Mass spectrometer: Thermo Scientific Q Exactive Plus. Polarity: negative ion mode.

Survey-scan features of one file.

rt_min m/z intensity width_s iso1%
11.59 495.3339 1.8e5 6 -
11.59 413.2013 1.1e5 4 -
11.59 447.2761 1.0e5 4 -
11.61 116.9287 6.6e5 7 -
11.61 407.2812 5.2e5 5 28
11.61 366.1753 2.4e5 3 -
11.61 371.2448 9.1e4 12 -
11.62 465.3231 6.0e5 3 31
11.62 229.1451 4.0e5 3 13
11.62 567.3007 3.2e5 3 31
11.62 549.1264 1.0e5 3 39
11.62 523.3291 8.3e4 24 29
11.62 498.3530 1.8e5 3 -
11.64 621.2941 6.6e5 6 38
11.64 577.1937 2.7e5 3 29
11.64 459.2762 1.0e5 2 -
11.65 427.2166 6.2e5 3 24
11.65 515.3047 4.2e5 8 33
11.65 551.2809 2.3e5 3 -
11.65 497.2952 1.6e5 6 32
11.65 331.2498 9.7e4 9 -
11.65 300.1611 4.6e5 3 -
11.65 324.0632 4.2e5 3 -
11.65 569.3162 3.7e5 4 36
11.65 545.2800 1.8e5 4 32
11.67 214.8806 5.2e5 9 -
11.67 621.2199 2.1e5 3 36
11.67 547.1465 2.0e5 3 22
11.67 216.8774 1.8e5 4 -
11.67 563.2693 1.5e5 4 28
11.67 571.2960 1.2e5 4 -
11.67 191.8556 8.6e4 13 -
11.68 503.2332 2.1e5 3 -
11.68 525.1625 1.8e5 3 22
11.68 325.0729 1.4e5 3 -
11.68 241.8996 1.3e5 6 -
11.68 267.0666 9.8e4 3 -
11.69 465.3231 7.0e5 3 28
11.69 493.2250 6.7e5 3 30
11.69 591.3196 1.9e5 3 35
11.69 414.2330 1.4e5 3 -
11.69 507.2976 1.2e5 25 -
11.69 571.2091 1.0e5 4 -
11.70 665.2461 2.1e5 3 36
11.70 591.1728 2.0e5 4 26
11.71 711.2519 8.1e5 3 38
11.71 439.2711 6.5e5 3 25
11.71 366.1752 3.4e5 3 27
11.71 633.2944 1.8e5 3 37
11.71 461.2544 1.1e5 4 -
11.72 709.2727 1.7e5 3 35
11.73 485.2225 5.2e5 4 30
11.73 464.2201 1.7e5 4 -
11.74 116.9287 7.9e5 12 -
11.74 755.3002 7.4e5 3 41
11.74 497.3497 6.3e5 4 32
11.74 635.1995 1.8e5 3 36
11.74 529.2853 1.8e5 5 34
11.74 753.3208 1.3e5 3 -
11.74 207.9192 9.2e4 54 -
11.74 725.2313 8.8e4 4 -
11.74 419.2080 8.6e4 6 26
11.75 399.2219 3.2e5 4 23
11.75 623.3098 1.9e5 4 40
11.75 411.2400 9.9e4 28 -
11.75 513.2904 8.0e5 4 -
11.75 463.3077 7.2e5 3 28
11.75 799.3278 6.0e5 3 40
11.75 525.2541 1.9e5 4 32
11.75 797.3488 9.5e4 3 -
11.75 221.0825 9.3e4 4 -
11.77 495.3343 5.5e5 3 33
11.77 679.2258 1.4e5 3 39
11.78 843.3799 4.4e5 3 45
11.78 289.0713 4.2e5 3 -
11.78 393.1831 3.2e5 3 28
11.78 341.1978 1.7e5 3 -
11.78 515.2701 1.0e5 3 28
11.78 481.2397 1.0e5 2 -
11.78 841.4009 8.4e4 2 -
11.79 405.2655 6.1e5 3 26
11.79 451.2712 5.1e5 5 28
11.79 887.4086 4.6e5 3 49
11.80 427.2169 9.1e5 4 24
11.80 146.9663 8.7e5 8 -
11.80 551.2698 4.5e5 4 32
11.80 407.2815 2.1e5 4 -
11.80 637.2899 1.6e5 7 -
11.80 723.2522 1.2e5 4 44
11.80 931.4373 4.1e5 3 51
11.80 767.3007 1.2e5 3 35
11.82 540.2761 5.2e5 3 30
11.82 975.4474 3.0e5 3 53
11.82 385.2064 1.8e5 3 -
11.82 603.2841 1.2e5 6 37
11.82 523.2751 1.2e5 3 29
11.82 575.2413 1.1e5 4 36
11.82 1019.4756 2.6e5 3 52
11.82 524.3430 2.4e5 3 42
11.82 811.3280 8.6e4 4 42
11.84 453.2869 8.4e5 4 27
11.84 623.3100 2.8e5 3 36
11.84 629.2631 2.7e5 3 37
11.84 523.3113 2.1e5 3 36
11.84 1063.5036 1.9e5 3 56
11.84 527.2419 1.3e5 5 33
11.84 527.2698 9.2e4 5 34
11.84 366.1753 8.3e4 3 -
11.84 469.2276 5.7e5 4 27
11.84 483.3341 4.2e5 3 32
11.84 609.3310 3.0e5 8 37
11.84 439.2171 2.0e5 3 28
11.84 1107.5108 1.7e5 4 62
11.84 567.3015 1.7e5 4 31
11.84 1151.5380 1.6e5 4 51
11.86 607.3152 7.9e5 5 35
11.86 315.0647 4.4e5 4 10
11.86 463.2717 1.5e5 12 37
11.86 455.2664 1.2e5 31 26
11.86 1195.5653 1.1e5 3 57
11.87 481.2389 6.2e5 3 27
11.87 395.1907 3.8e5 3 24
11.87 541.3336 3.6e5 3 36
11.87 486.2023 3.5e5 4 30
11.87 837.4851 2.1e5 3 46
11.87 503.2313 2.0e5 4 34
11.87 481.2113 1.9e5 4 -
11.87 449.1617 1.3e5 2 -
11.87 564.1450 1.3e5 4 31
11.87 289.1564 1.2e5 4 -
11.87 393.2656 1.2e5 3 -
11.87 187.1345 8.4e4 3 -
11.89 535.2748 6.3e5 4 34
11.89 393.1829 1.2e5 3 -
11.89 353.1980 9.0e4 4 -
11.89 403.2499 8.7e4 3 -
11.89 618.4137 2.5e5 2 36
11.89 529.2984 2.1e5 3 -
11.89 517.3181 1.0e5 3 -
11.89 397.2065 9.7e4 3 -
11.89 579.2647 9.5e4 3 -
11.91 452.3241 8.5e5 2 23
11.91 553.2971 4.8e5 2 30
11.91 290.1982 1.4e5 7 17
11.91 399.1858 1.1e5 4 -
11.91 437.2919 1.1e5 4 -
11.91 473.1102 1.0e5 3 -
11.91 599.2526 9.3e4 2 -
11.91 553.3219 7.7e5 3 33
11.91 365.1979 1.8e5 9 19
11.91 537.2905 1.4e5 3 32
11.91 327.2663 1.3e5 3 -
11.91 540.3787 1.2e5 2 -
11.92 589.3331 3.6e5 3 39
11.92 457.2391 3.2e5 2 28
11.92 619.2793 1.8e5 3 -
11.92 741.3999 9.2e4 5 52
11.94 633.2946 3.1e5 3 37
11.94 550.3227 2.8e5 2 41
11.94 615.2837 1.1e5 3 35
11.95 539.2314 1.4e5 4 34
11.95 197.8086 1.3e5 4 -
11.95 488.2179 9.7e4 3 -
11.95 195.8114 9.4e4 4 -
11.96 187.8616 7.9e5 7 -
11.96 189.8587 4.9e5 7 -
11.96 214.8807 3.3e5 7 -
11.96 141.8684 1.5e5 7 -
11.96 427.2171 1.2e5 4 -
11.96 216.8776 9.8e4 7 -
11.96 800.4130 9.0e4 4 -
11.97 387.2876 5.6e5 3 20
11.97 160.8425 4.0e5 7 -
11.97 162.8396 3.7e5 7 -
11.97 483.3345 2.8e5 4 30
11.97 193.0876 2.6e5 3 -
11.97 124.0019 1.9e5 23 -
11.97 417.1833 1.6e5 4 -
11.97 164.8366 1.3e5 7 -
11.97 478.2362 1.3e5 3 -
11.97 227.1296 1.1e5 3 -
11.97 521.3140 9.4e4 8 -
11.99 101.9811 4.4e5 23 -
11.99 84.0092 4.2e5 7 -
11.99 494.2312 3.7e5 4 29
11.99 463.3080 2.8e5 4 31
11.99 327.2188 2.4e5 4 21
11.99 259.0521 1.8e5 2 -
11.99 465.3234 1.7e5 4 -
11.99 84.9909 1.4e5 37 -
11.99 457.2822 1.1e5 18 -
11.99 351.2187 1.0e5 15 28
11.99 129.9761 1.0e5 38 -
11.99 169.0260 9.7e4 7 -
11.99 529.2842 8.4e4 4 -
11.99 191.0080 8.3e4 23 -
12.00 451.2715 6.0e5 5 28
12.00 465.2873 1.8e5 39 30
12.00 492.2978 1.6e5 4 47
12.00 471.3126 1.6e5 2 -
